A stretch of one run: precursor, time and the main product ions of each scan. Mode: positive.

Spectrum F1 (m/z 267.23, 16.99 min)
95.0853=126 97.1008=60 109.1011=164
111.1166=70 113.0596=53 123.0805=51
123.1168=164 137.1325=163 141.0911=44
151.1118=47 151.1481=131 165.1274=75
165.1639=76 169.0862=44 179.1431=66
183.1380=158 209.1897=53 221.2262=77
231.2103=70 249.2213=295 249.2580=68
267.2318=999

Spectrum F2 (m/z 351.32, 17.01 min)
95.0736=24 109.1326=70 149.1905=54
151.1581=100 163.2043=32 177.2187=30
179.1937=24 191.2068=108 193.2209=27
207.2501=27 209.2171=43 225.1216=35
229.2643=54 249.1690=27 275.3236=25
277.2284=30 293.2180=37 295.2073=86
305.2494=49 315.3013=145 333.3178=999
334.3099=79

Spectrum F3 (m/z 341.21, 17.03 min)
135.1068=75 138.1801=24 149.1837=37
151.0839=45 163.0916=56 169.1749=57
191.1663=36 201.2139=79 211.2712=23
219.1184=999 225.2480=26 229.2324=20
271.1337=29 281.2416=44 284.3548=26
285.1707=97 298.3642=68 299.3507=78
323.2387=385 324.3552=27

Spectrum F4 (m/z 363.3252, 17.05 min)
123.1415=70 133.0893=91 137.1600=55
149.1870=50 177.2153=117 179.2167=45
191.2090=84 193.1617=45 195.1099=337
207.2346=48 219.2420=50 237.1413=64
257.3053=112 261.2585=52 275.2676=50
303.3680=86 307.1606=304 319.3771=64
321.3982=60 327.3409=96 345.3148=999
346.3510=65

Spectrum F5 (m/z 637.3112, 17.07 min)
337.0236=63 393.0862=157 469.1177=43
525.1802=374 581.2422=999 637.3054=143

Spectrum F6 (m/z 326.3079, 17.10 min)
284.2948=133 298.3103=801 326.3052=999

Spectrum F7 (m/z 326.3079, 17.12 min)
183.1003=224 267.3095=24 270.2346=31
284.3100=126 290.2704=29 291.3055=66
298.3333=999 308.3106=303 309.2848=231

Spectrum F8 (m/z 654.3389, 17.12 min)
92.0673=44 133.0855=111 181.0262=67
193.2303=44 227.8878=38 255.2316=52
274.0101=38 313.1198=87 314.1225=100
368.1680=83 369.1816=245 370.1865=373
471.3823=46 498.5709=38 541.1852=50
542.1801=173 580.2242=136 581.2410=109
597.2335=128 598.2410=999 636.2906=186
648.7888=45

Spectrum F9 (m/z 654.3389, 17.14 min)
547.5251=20 597.4220=30 598.2898=148
636.6193=123 637.3685=999

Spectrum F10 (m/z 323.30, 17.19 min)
109.1042=73 123.0937=193 149.1007=41
151.1378=56 163.1445=50 165.2158=48
179.1060=46 191.1598=79 195.1401=37
197.1250=37 211.2090=36 221.1040=38
239.1708=58 247.2839=38 249.2243=51
263.1565=47 265.2300=113 267.1271=116
277.3108=52 287.2132=221 305.2358=999
323.3042=60

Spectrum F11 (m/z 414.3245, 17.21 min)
285.1866=22 351.3398=23 369.3079=22
396.4258=105 397.3016=999

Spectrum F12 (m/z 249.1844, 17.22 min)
95.0853=16 107.0489=14 109.1010=69
123.1167=25 135.0804=124 137.1324=16
147.0804=40 149.0596=24 149.0960=71
151.0753=136 151.1479=13 161.0961=48
163.1118=22 165.0910=148 175.1116=103
177.1275=18 179.1067=56 189.1274=20
193.1221=47 231.1743=68 231.2100=14
249.1848=999

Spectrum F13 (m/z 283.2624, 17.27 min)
95.1104=72 99.1171=41 109.1450=61
123.1454=126 137.1356=126 139.1101=38
141.1667=61 149.1891=54 163.2025=75
165.1959=62 169.1586=36 177.1928=93
181.1964=49 191.2104=49 207.2377=42
213.1560=47 225.1885=39 227.1469=80
237.2195=50 247.2165=452 265.2196=999
266.1861=36

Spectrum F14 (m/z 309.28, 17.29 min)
95.1230=50 109.1124=150 123.0796=83
137.1704=44 151.1276=145 165.0904=97
167.1517=45 177.1853=42 179.2007=41
207.2000=44 221.1690=50 225.2549=43
233.2250=66 235.2664=40 251.2110=349
253.1859=112 263.2088=58 267.3115=52
273.2391=257 277.2923=60 291.2514=999
292.3305=38

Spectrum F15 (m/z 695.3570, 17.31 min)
171.1707=63 281.2105=65 283.3279=113
489.0133=67 565.5125=72 575.5421=91
582.5062=76 619.4823=139 621.6775=122
634.0915=136 635.4671=175 637.5690=263
639.3615=210 649.4291=71 659.4800=97
660.6124=83 663.5002=107 665.4541=129
677.5270=999 678.6074=683 686.4273=963
687.0893=572

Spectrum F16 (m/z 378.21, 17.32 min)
113.0616=52 195.2510=44 196.1794=53
248.1137=50 249.2305=53 252.0977=48
266.2211=51 294.2764=79 304.2748=55
305.2934=44 318.2578=72 322.2964=79
332.4019=104 333.4010=63 342.2921=108
343.2711=58 346.3687=76 350.3708=81
359.3763=82 360.3651=999 361.2545=317
363.3498=48

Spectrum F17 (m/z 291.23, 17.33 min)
95.0852=38 109.1011=68 121.1009=31
123.1167=46 135.0803=18 135.1167=17
137.1323=25 147.1167=42 149.0596=28
149.1323=25 151.1479=24 163.1483=23
179.1067=16 195.1379=15 221.1533=15
235.1689=28 245.2267=60 255.2103=49
273.1856=31 273.2214=213 273.2577=42
291.2314=999

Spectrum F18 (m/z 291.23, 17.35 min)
95.1219=32 109.1320=53 123.1286=47
147.1951=74 149.1461=40 151.1230=75
163.1950=30 165.1542=32 179.1938=44
181.1418=27 189.1787=30 195.1657=34
203.1753=29 207.2528=42 221.2308=31
231.2475=27 235.1787=77 245.2489=121
249.2859=28 255.2335=111 273.2629=999
274.2342=30

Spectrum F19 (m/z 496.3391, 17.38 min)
104.1004=61 184.1013=330 478.4447=999
479.4393=999

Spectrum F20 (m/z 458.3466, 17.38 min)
93.0698=22 103.0386=87 121.0647=742
133.0859=902 135.0811=36 147.0802=141
149.0589=47 149.0960=83 163.1110=48
165.0910=934 177.1121=164 191.1080=35
209.1172=355 227.1274=99 247.2059=295
271.1526=84 288.2631=23 291.2319=497
306.1911=22 315.1800=999 335.2607=30
441.3238=69

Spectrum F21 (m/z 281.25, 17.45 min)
111.1484=48 123.1121=107 137.1403=89
149.1305=62 151.1340=112 155.0851=74
165.1236=89 169.2129=60 179.0944=82
183.2358=63 193.0799=66 197.1607=73
205.1629=69 206.1097=67 207.1284=224
221.1749=119 223.1687=71 225.2338=96
235.2217=185 245.2127=269 263.2154=999
264.2287=206

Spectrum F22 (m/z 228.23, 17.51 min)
95.1315=21 97.1331=51 133.1480=37
135.1047=21 151.0042=43 166.1277=55
170.1555=61 175.1136=316 193.0968=936
210.1835=251 211.1453=999

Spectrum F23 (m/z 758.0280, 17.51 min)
97.8613=45 112.1473=51 133.0861=110
140.1445=99 184.0725=76 204.8318=49
255.2324=154 259.7151=52 281.0534=86
281.2473=499 282.2506=436 299.0596=73
340.0044=999 340.2873=56 389.8210=50
646.4501=168 734.9520=48

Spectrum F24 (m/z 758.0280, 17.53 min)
255.2248=210 281.2180=215 282.2985=74
339.9854=375 481.7853=59 503.2651=121
560.8318=68 645.5272=118 646.5051=559
671.3663=97 697.8479=70 699.4292=111
700.4620=69 713.6542=68 719.2418=69
721.7822=59 722.5970=732 723.4871=120
739.6864=451 740.5392=999 741.6059=271
748.8550=56

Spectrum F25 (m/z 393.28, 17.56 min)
271.1357=26 337.0288=161 357.3302=30
374.3752=34 375.2987=404 376.2555=999

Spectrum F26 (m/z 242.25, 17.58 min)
116.1042=36 121.0983=54 124.1064=25
125.1336=34 144.1815=23 168.1761=23
169.2215=39 178.1509=35 182.2104=42
183.1822=34 186.1099=25 189.1552=259
195.1292=39 196.1369=141 200.2477=175
201.1527=79 207.1873=528 213.1926=32
214.2260=103 224.2127=999 225.1601=871
238.0593=22

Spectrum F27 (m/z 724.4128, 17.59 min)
113.0593=51 115.0749=54 124.1160=43
133.0856=319 171.1380=528 177.1123=72
184.0738=52 227.1970=47 255.2318=999
306.9268=40 310.8694=38 311.2490=36
401.0427=37 582.2160=38 638.3082=51
708.1631=38

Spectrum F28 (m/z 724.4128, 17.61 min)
255.2464=999 500.6625=91 573.5746=89
583.0674=82 611.2072=102 628.1624=77
637.4650=90 638.4203=216 639.5063=95
649.8671=114 660.9214=79 661.6882=148
664.7350=75 666.5454=113 671.8231=113
688.8386=79 689.5630=277 694.5718=88
705.6442=110 706.6177=424 707.5127=404
716.0776=429

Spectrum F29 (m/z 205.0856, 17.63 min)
95.0921=48 109.1487=70 123.1594=45
135.1646=406 149.0785=999 163.2072=105
177.1353=63 187.2030=141

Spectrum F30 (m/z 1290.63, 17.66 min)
597.2739=146 796.6802=276 849.3672=165
871.5873=137 872.7421=319 920.4079=165
983.6347=152 1016.6310=137 1047.5702=201
1074.8430=428 1077.5858=225 1107.6879=252
1125.7755=158 1132.8738=265 1148.9106=431
1162.9386=198 1203.4838=273 1227.4393=170
1253.2751=187 1271.7616=166 1272.9543=999
1273.8765=455

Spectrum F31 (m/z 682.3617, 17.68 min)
255.2439=101 637.3389=999 664.6410=46
665.5169=524 673.5137=28

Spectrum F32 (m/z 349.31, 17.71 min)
95.0852=112 97.0646=103 97.1009=83
109.1011=308 111.1167=120 121.1012=63
123.0804=96 123.1168=201 125.0960=105
127.1118=63 135.1168=56 137.0958=47
137.1326=129 149.0598=54 149.1326=111
151.1482=169 163.1483=48 165.1640=72
167.1435=45 191.1794=55 331.3001=71
349.3097=999

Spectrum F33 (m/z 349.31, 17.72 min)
95.0703=72 109.0850=159 111.0846=75
119.1326=51 123.0853=175 125.1433=63
133.1655=66 149.1301=100 163.1402=64
165.1794=116 167.1611=63 177.1808=51
189.2281=53 191.1669=135 205.1866=51
235.2626=101 289.2093=55 291.2367=167
293.2361=106 303.2608=79 313.2416=96
331.2749=999

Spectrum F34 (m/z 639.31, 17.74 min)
181.0260=22 337.0233=28 338.0272=29
339.0291=20 369.1823=133 377.0906=21
393.0861=42 394.0896=77 395.0918=67
433.1537=31 470.1211=20 471.1230=29
526.1838=143 527.1865=293 582.2457=207
583.2491=999 611.3262=115 639.3136=200

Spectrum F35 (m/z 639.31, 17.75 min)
527.1933=34 582.3528=228 583.2256=999
583.8704=28 611.3391=186

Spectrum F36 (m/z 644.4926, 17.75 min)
97.1010=42 111.1166=40 113.1323=23
117.0909=113 131.0701=34 133.0858=999
140.1430=23 169.1951=40 175.0972=30
177.1120=293 221.1386=31 255.2311=34
256.2360=27 257.2487=39 532.3841=31

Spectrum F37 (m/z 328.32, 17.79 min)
267.2422=51 268.2523=23 272.2197=31
282.2298=28 310.2952=999 311.2260=273
328.3207=141

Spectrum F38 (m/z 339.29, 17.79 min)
95.0852=75 97.1009=51 99.0914=56
109.1011=127 111.1167=49 121.1012=73
123.1168=116 137.0960=70 137.1325=41
140.1435=49 149.1322=49 151.1485=51
163.1485=38 165.1638=93 169.1338=35
191.1800=38 283.1481=65 283.1827=248
293.2840=483 303.2681=130 321.2787=999
339.2871=386

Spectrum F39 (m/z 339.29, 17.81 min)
123.1326=28 151.1539=31 165.1929=28
169.0745=38 195.0979=23 237.2254=25
255.2241=24 265.3289=29 269.0835=46
275.2392=24 279.2916=21 281.2617=27
283.1557=207 293.2695=240 303.2438=63
321.2937=999 322.3038=34

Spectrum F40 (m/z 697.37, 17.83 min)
323.2993=69 329.2383=24 340.0379=25
355.2603=30 565.4600=45 569.2594=34
574.3958=22 585.5575=21 590.9146=114
591.5435=60 610.6653=30 637.4687=222
638.5007=91 639.4055=999 651.4506=21
652.5043=23 661.4671=29 669.3045=75
678.9265=35 679.7407=134 680.6166=98
688.9027=31

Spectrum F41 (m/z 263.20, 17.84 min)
95.0852=22 97.1008=21 109.1009=27
121.1009=10 123.0803=11 123.1167=52
135.0804=83 137.1323=14 147.0805=14
149.0593=12 149.0959=51 149.1325=11
151.0752=68 161.0960=44 163.1116=14
165.0909=57 175.1116=102 179.1066=41
189.1275=29 245.1902=35 245.2262=48
263.2002=999

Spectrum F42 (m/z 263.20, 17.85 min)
81.0782=41 97.0879=62 109.0924=84
123.1035=154 135.0771=154 137.0888=83
141.1003=36 147.1349=44 149.1109=192
151.1582=128 161.0820=138 163.0825=102
165.1032=103 175.1330=337 177.1866=64
179.1286=155 189.1172=115 193.1111=61
207.1550=101 217.2589=57 235.1912=51
245.2099=999

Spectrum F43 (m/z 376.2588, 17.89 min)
109.0688=43 111.0718=41 123.0584=83
156.9591=39 209.1820=66 262.2676=42
275.2687=60 292.2094=101 293.1689=658
302.1725=405 315.3147=57 316.2200=96
318.2226=56 320.2639=46 330.3261=74
331.2344=43 341.2362=47 344.3497=57
348.4156=108 357.6659=197 358.2843=999
359.2224=399

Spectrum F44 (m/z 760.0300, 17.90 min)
227.1613=104 281.3213=85 309.3732=300
342.0378=85 457.3079=70 547.4355=146
593.4846=79 646.8633=140 647.5760=133
659.4561=66 675.4865=68 677.0175=87
721.5659=84 724.6274=68 725.5352=68
730.1030=494 741.8088=153 742.9229=379
743.5654=999 748.4237=65 750.8683=134
752.1592=563

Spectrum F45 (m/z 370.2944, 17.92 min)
227.1381=921 248.1720=29 314.3323=22
353.2701=999

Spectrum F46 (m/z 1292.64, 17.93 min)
429.2892=59 660.5585=76 812.6006=62
832.7511=60 853.4993=51 935.6082=113
962.7607=73 974.4791=999 975.1259=493
975.9025=81 1021.8111=122 1078.5316=92
1137.7140=84 1179.8262=81 1183.5319=81
1207.7866=63 1214.0216=89 1234.6099=89
1252.4597=59 1256.7933=168 1274.4646=159
1275.5383=285

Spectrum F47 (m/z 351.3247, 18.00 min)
95.0852=355 97.1006=142 109.1010=999
111.1166=194 121.1008=211 123.1167=665
127.1117=131 135.0801=130 135.1169=154
137.1325=322 149.0598=234 149.0959=263
149.1326=222 151.1480=538 163.1115=131
165.1634=141 179.1435=139 191.1798=226
205.1949=149 333.2776=277 333.3154=135
351.3259=309

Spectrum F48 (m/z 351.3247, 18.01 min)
95.1150=26 109.1423=72 123.1381=57
149.1754=53 151.1799=104 163.1762=47
165.2000=38 177.1654=25 191.1708=108
193.1796=36 205.2585=48 209.2335=35
229.1775=49 249.2575=34 251.1037=27
275.2480=39 293.2837=56 295.2677=60
305.2459=42 315.2773=150 333.3174=999
334.3034=92

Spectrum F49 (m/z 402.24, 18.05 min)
109.0983=70 125.1615=52 276.1649=82
297.2522=49 318.1842=375 325.1314=51
330.3194=87 339.4160=74 341.3214=55
342.3739=92 343.2470=98 345.2608=103
346.2693=186 356.4207=76 357.4164=121
360.4211=61 366.4362=91 367.3769=117
374.3002=60 383.3766=269 384.3413=999
385.2727=669

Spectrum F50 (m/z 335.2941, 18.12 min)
109.1274=24 163.1100=25 165.2027=23
175.1617=21 184.1927=24 198.0925=40
210.2363=31 212.2559=40 221.2699=30
224.2276=32 226.2128=53 235.2946=24
238.2836=29 252.1620=51 254.3122=37
266.2513=29 280.2469=50 301.3419=338
318.3718=183 319.3015=999

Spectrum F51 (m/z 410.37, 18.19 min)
130.0169=94 270.2940=39 280.3169=31
282.3334=32 288.1936=84 289.1805=61
312.3880=40 322.2985=30 336.3499=37
350.3928=49 352.3623=238 353.3602=33
354.3392=41 364.4077=118 365.3315=94
367.3467=30 369.0379=150 374.3745=96
375.3256=70 382.3989=37 392.3667=999
393.2804=354

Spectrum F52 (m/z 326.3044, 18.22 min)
183.1156=659 270.2960=29 298.3542=999
299.0585=28 308.3191=217 309.2791=232

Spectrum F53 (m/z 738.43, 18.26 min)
171.1792=43 227.2098=189 283.2515=32
309.2913=298 580.6837=28 629.6569=27
637.2139=67 659.3500=32 661.6235=35
662.5794=26 677.0223=51 678.4181=33
680.6116=43 686.2829=49 702.5871=52
703.5885=75 708.3002=226 720.4636=216
721.5886=772 726.4321=26 729.9634=999
730.6076=148

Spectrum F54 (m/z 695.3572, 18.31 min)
184.0872=55 227.1903=63 283.2962=132
309.3205=200 376.2948=55 505.4248=55
572.5875=56 614.4426=56 635.6273=130
636.6639=49 637.3805=152 639.4722=100
643.0538=58 659.4583=72 665.3900=85
672.7643=74 675.2620=99 676.8105=53
677.6197=470 678.6227=139 686.4863=999
687.0938=398

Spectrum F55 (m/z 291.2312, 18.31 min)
95.0852=40 109.1010=70 121.1012=36
123.1168=37 135.0804=19 135.1168=21
147.1168=92 149.0598=19 149.1324=30
153.0907=20 163.1480=25 167.1430=34
189.1644=21 195.1377=50 199.1483=20
203.1796=19 235.1699=21 245.2264=109
255.2106=94 273.2212=412 273.2576=26
291.2316=999

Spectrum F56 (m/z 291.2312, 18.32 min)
95.0570=26 109.1281=35 147.1111=94
149.1038=21 151.0803=62 167.1650=28
181.1894=21 235.1576=44 255.2357=144
273.2300=999

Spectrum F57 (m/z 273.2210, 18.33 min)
109.1010=37 119.0855=14 127.1116=27
133.1012=16 135.0804=15 145.1013=14
147.1169=150 149.1324=18 159.1168=47
167.1431=31 175.1115=14 189.1274=26
191.1431=18 199.1480=28 203.1430=31
215.1797=17 217.1587=51 229.1951=16
245.2263=20 255.1744=15 255.2108=121
273.2212=999

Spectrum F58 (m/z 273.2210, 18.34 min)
109.1254=55 127.0473=96 135.0873=79
145.0729=40 147.1030=466 149.1513=68
159.1135=171 167.1396=310 173.0659=92
175.1683=46 189.1926=60 191.1680=46
199.2119=95 203.2058=59 213.1236=80
215.1547=41 217.1855=152 227.1833=41
229.1657=96 231.1640=56 245.2247=183
255.2320=999

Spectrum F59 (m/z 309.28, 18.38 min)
95.0989=59 109.1269=177 111.0850=57
123.0856=110 149.1272=63 151.1272=134
163.2020=57 165.1508=142 179.1682=40
183.1409=40 193.2010=48 197.2162=39
207.2514=45 225.2542=42 235.2042=40
251.2334=404 253.1386=82 263.2120=50
267.2158=68 273.2457=262 277.2340=67
291.2389=999

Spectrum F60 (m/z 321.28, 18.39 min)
95.0852=31 109.1010=70 111.1167=29
121.1010=38 123.1167=70 135.1169=31
137.0961=42 137.1324=40 149.0596=45
149.1324=27 151.1480=34 153.0912=29
163.1481=29 165.1643=26 177.1275=26
195.1382=27 209.1524=41 263.2374=34
293.1533=29 303.2314=26 303.2678=85
321.2776=999

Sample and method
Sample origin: Homo sapiens
Instrument: LTQ Orbitrap Velos
Method: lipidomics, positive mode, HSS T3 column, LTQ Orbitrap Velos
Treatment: icMERS-CoV infection
Time: 48 h
Extract: MPLEx chloroform phase (lipids)
Material: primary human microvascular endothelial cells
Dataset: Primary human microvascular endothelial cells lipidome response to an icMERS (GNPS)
